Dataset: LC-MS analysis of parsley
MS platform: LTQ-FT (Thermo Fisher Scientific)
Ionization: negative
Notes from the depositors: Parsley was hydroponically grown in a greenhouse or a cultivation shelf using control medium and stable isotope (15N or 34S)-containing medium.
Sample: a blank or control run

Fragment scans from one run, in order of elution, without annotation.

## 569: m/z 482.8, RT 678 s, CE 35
Abundant (above 50% of base peak): 336.8
Less abundant (10-50%): 383.1 / 420.7 / 438.8 / 465.1
Low abundance (below 10%): 293.0 / 392.8 / 408.9 / 437.0 / 448.6 / 460.4

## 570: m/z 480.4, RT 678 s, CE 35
Abundant (above 50% of base peak): 390.8
Less abundant (10-50%): 334.3 / 335.1 / 336.0 / 374.5 / 434.0 / 434.8 / 454.3 / 456.8 / 461.6 / 463.1 / 464.8 / 480.8

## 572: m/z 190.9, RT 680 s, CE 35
Abundant (above 50% of base peak): 146.9
Low abundance (below 10%): 173.2

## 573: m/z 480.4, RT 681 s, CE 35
Abundant (above 50% of base peak): 331.2 / 433.9 / 444.3 / 458.8 / 461.8
Less abundant (10-50%): 334.1 / 411.8 / 435.9 / 462.7

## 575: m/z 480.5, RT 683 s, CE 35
Abundant (above 50% of base peak): 435.1 / 435.9 / 462.1
Less abundant (10-50%): 302.7 / 319.6 / 334.9 / 396.0 / 418.2 / 421.3 / 426.4 / 433.9 / 436.6 / 455.9

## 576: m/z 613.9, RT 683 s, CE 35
Abundant (above 50% of base peak): 539.6 / 581.7 / 595.8 / 602.2
Less abundant (10-50%): 545.7 / 597.0

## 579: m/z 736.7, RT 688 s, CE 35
Abundant (above 50% of base peak): 635.0 / 678.8 / 690.3 / 694.2 / 736.9
Less abundant (10-50%): 668.9 / 713.5

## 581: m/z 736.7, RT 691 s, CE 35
Abundant (above 50% of base peak): 704.6 / 708.1
Less abundant (10-50%): 651.3 / 669.0 / 689.7 / 691.0 / 693.3 / 728.0 / 736.8

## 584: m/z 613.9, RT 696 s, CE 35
Abundant (above 50% of base peak): 523.7 / 546.2 / 557.4 / 604.8
Less abundant (10-50%): 567.9 / 569.0 / 569.6 / 585.2

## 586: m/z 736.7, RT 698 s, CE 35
Abundant (above 50% of base peak): 689.4 / 692.4 / 718.8
Less abundant (10-50%): 655.1 / 714.1

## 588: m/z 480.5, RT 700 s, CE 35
Abundant (above 50% of base peak): 461.5
Less abundant (10-50%): 374.7 / 385.5 / 388.2 / 390.0 / 393.0 / 407.9 / 418.8 / 432.9 / 434.3 / 437.3 / 451.4 / 457.9 / 462.1

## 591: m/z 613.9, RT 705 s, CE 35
Abundant (above 50% of base peak): 525.7 / 552.0 / 567.6 / 595.4

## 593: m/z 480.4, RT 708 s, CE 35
Abundant (above 50% of base peak): 435.0 / 441.8 / 456.7
Less abundant (10-50%): 390.9 / 412.6 / 415.2 / 446.2 / 457.4 / 458.1 / 461.6 / 462.9

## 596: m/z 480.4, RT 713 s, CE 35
Abundant (above 50% of base peak): 349.3 / 363.0 / 434.2 / 436.0
Less abundant (10-50%): 291.8 / 335.1 / 392.6 / 406.7 / 411.5 / 437.2 / 442.3 / 452.7 / 462.9 / 471.3

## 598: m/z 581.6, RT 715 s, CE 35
Abundant (above 50% of base peak): 558.0
Less abundant (10-50%): 330.9 / 407.2 / 490.8 / 513.0 / 535.9 / 537.7 / 558.7 / 563.9 / 571.7
Low abundance (below 10%): 507.5

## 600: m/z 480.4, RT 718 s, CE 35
Abundant (above 50% of base peak): 461.9 / 462.9
Less abundant (10-50%): 179.0 / 401.7 / 406.9 / 413.1 / 433.5 / 435.0 / 436.0 / 444.3 / 457.4 / 464.2 / 473.7

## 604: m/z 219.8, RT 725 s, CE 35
Abundant (above 50% of base peak): 201.9
Less abundant (10-50%): 204.8 / 219.9
Low abundance (below 10%): 173.9 / 183.7

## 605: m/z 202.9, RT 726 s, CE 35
Abundant (above 50% of base peak): 184.9
Less abundant (10-50%): 159.0
Low abundance (below 10%): 171.2 / 175.2 / 184.0 / 186.0

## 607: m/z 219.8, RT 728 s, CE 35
Abundant (above 50% of base peak): 201.8 / 204.9
Less abundant (10-50%): 183.9 / 193.2 / 201.2
Low abundance (below 10%): 174.0 / 174.9 / 176.0 / 182.1 / 182.8 / 219.9

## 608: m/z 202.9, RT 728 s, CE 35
Abundant (above 50% of base peak): 184.9
Less abundant (10-50%): 159.0
Low abundance (below 10%): 89.0 / 114.9 / 131.1 / 143.9 / 175.1

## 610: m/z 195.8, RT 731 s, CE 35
Abundant (above 50% of base peak): 86.0 / 98.0 / 131.0 / 151.1 / 161.1 / 178.9
Less abundant (10-50%): 75.1 / 107.9 / 147.1 / 152.0 / 159.0 / 166.9 / 177.0

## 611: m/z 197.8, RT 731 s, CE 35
Abundant (above 50% of base peak): 152.9 / 197.7
Less abundant (10-50%): 111.9 / 154.0 / 179.0 / 183.1

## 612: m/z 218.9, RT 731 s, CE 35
Abundant (above 50% of base peak): 182.9
Less abundant (10-50%): 201.0
Low abundance (below 10%): 174.9 / 180.9 / 203.9

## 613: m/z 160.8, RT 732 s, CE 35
Abundant (above 50% of base peak): 121.2 / 134.2 / 142.8
Less abundant (10-50%): 92.9 / 106.1 / 114.1 / 160.7

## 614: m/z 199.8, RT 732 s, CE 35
Abundant (above 50% of base peak): 155.1 / 184.0
Less abundant (10-50%): 153.1 / 156.1 / 169.1 / 171.3 / 178.8 / 181.1 / 181.9 / 185.0 / 199.7

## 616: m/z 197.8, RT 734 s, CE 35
Abundant (above 50% of base peak): 153.1
Less abundant (10-50%): 108.8 / 135.1 / 153.9 / 160.9 / 163.2 / 168.9 / 178.8 / 180.1 / 182.9 / 198.1
Low abundance (below 10%): 136.0

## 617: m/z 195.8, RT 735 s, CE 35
Abundant (above 50% of base peak): 150.8 / 152.0
Less abundant (10-50%): 131.0 / 135.0 / 163.0 / 167.3 / 177.0

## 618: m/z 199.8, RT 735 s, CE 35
Abundant (above 50% of base peak): 181.2 / 200.0
Less abundant (10-50%): 127.1 / 143.4 / 154.9 / 156.1 / 163.2 / 170.1

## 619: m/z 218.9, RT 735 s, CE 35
Abundant (above 50% of base peak): 183.0
Less abundant (10-50%): 200.8
Low abundance (below 10%): 174.1 / 180.9 / 201.9 / 203.9

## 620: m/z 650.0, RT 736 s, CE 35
Abundant (above 50% of base peak): 548.6 / 589.7 / 604.2 / 605.5 / 608.6
Less abundant (10-50%): 603.4 / 613.6 / 628.2
